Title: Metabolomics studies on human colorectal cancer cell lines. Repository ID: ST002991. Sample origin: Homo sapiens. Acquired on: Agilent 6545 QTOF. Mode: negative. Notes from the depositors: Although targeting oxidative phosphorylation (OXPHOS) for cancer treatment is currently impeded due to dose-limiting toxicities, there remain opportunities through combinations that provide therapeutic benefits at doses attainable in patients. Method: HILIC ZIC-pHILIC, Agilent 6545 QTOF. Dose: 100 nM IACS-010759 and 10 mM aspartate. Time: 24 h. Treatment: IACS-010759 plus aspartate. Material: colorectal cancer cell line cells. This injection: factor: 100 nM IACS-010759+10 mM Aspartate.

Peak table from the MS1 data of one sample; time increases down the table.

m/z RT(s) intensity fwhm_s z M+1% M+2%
195.004 213 5.7e3 68 - - -
645.448 213 5.2e3 47 - - -
327.181 213 4.1e3 25 - - -
183.012 213 3.4e3 40 - - -
741.524 213 3.2e3 16 - - -
89.036 213 3.2e3 35 - - -
343.244 213 2.7e3 9 - - -
273.204 213 2.6e3 12 - - -
563.503 213 2.6e3 12 - - -
279.179 214 5.7e3 20 - - -
267.179 214 4.4e3 5 - - -
845.606 214 3.1e3 8 - - -
118.016 214 3.8e3 51 - - -
388.155 214 3.7e3 35 - - -
207.139 214 3.2e3 30 - - -
299.220 214 2.9e3 9 - - -
417.240 214 2.6e3 14 - - -
269.211 215 6.8e3 20 - - -
199.170 215 5.1e3 21 - - -
291.159 215 4.1e3 57 - - -
735.527 215 3.5e3 68 - - -
241.216 215 3.2e3 23 - - -
269.245 215 3.2e3 3 - - -
235.024 215 3.1e3 6 - - -
303.179 215 2.9e3 5 - - -
241.178 215 2.6e3 11 - - -
240.155 215 2.3e3 8 - - -
268.162 215 2.2e3 5 - - -
235.169 216 4.9e3 21 - - -
371.334 216 3.8e3 35 - - -
655.450 216 2.9e3 6 - - -
235.189 216 2.5e3 11 - - -
220.165 216 2.4e3 11 - - -
389.099 216 2.3e3 8 - - -
295.154 216 9.7e3 20 - - -
281.002 216 5.8e3 136 - - -
361.281 216 4.1e3 24 - - -
342.243 216 3.2e3 9 - - -
435.079 216 2.7e3 7 - - -
357.225 216 2.5e3 9 - - -
191.017 216 2.4e3 12 - - -
213.185 216 2.3e3 7 - - -
220.146 217 4.6e3 18 - - -
120.053 217 4.5e3 11 - - -
271.226 217 4.1e3 35 - - -
295.002 217 3.3e3 39 - - -
301.163 217 3.3e3 25 - - -
401.252 217 3.1e3 30 - - -
199.187 217 2.8e3 11 - - -
809.520 217 2.8e3 5 - - -
415.268 217 2.8e3 9 - - -
121.029 217 2.8e3 67 - - -
387.263 217 2.2e3 13 - - -
271.118 218 9.8e3 18 - - -
244.137 218 5.2e3 16 - - -
469.387 218 4.1e3 21 - - -
455.347 218 4.1e3 23 - - -
337.200 218 3.9e3 58 - - -
380.998 218 3.1e3 51 - - -
109.934 218 2.6e3 22 - - -
245.174 218 2.6e3 26 - - -
255.157 218 2.5e3 6 - - -
686.512 218 2.4e3 13 - - -
209.154 218 2.4e3 23 - - -
469.363 218 6.8e3 28 1 48 -
494.992 218 6.2e3 15 - - -
310.173 218 6.1e3 19 - - -
236.105 218 6.0e3 24 - - -
271.138 218 5.2e3 17 - - -
343.170 218 2.6e3 10 - - -
270.140 218 2.4e3 12 - - -
315.251 218 2.3e3 12 - - -
455.371 218 2.3e3 5 - - -
337.164 218 2.3e3 9 - - -
321.212 219 4.3e3 34 - - -
387.237 219 4.2e3 27 - - -
236.123 219 3.5e3 19 - - -
437.259 219 2.8e3 11 - - -
1044.931 219 2.4e3 117 - - -
281.139 219 2.2e3 5 - - -
744.953 220 6.2e3 110 - - -
299.196 220 5.1e3 14 - - -
335.184 220 2.8e3 47 - - -
267.160 220 9.1e3 77 - - -
373.221 220 3.9e3 26 - - -
229.179 220 3.7e3 7 - - -
368.316 220 3.0e3 38 - - -
353.071 220 2.6e3 15 - - -
373.248 220 2.4e3 8 - - -
398.290 220 2.4e3 13 - - -
834.564 221 6.8e3 9 - - -
444.994 221 5.7e3 14 - - -
66.020 221 3.7e3 99 - - -
315.213 221 3.6e3 24 - - -
244.157 221 3.2e3 11 - - -
273.169 221 3.0e3 19 - - -
224.055 221 2.9e3 9 - - -
645.477 221 2.5e3 7 - - -
89.024 222 5.9e3 36 - - -
314.199 222 5.3e3 30 - - -
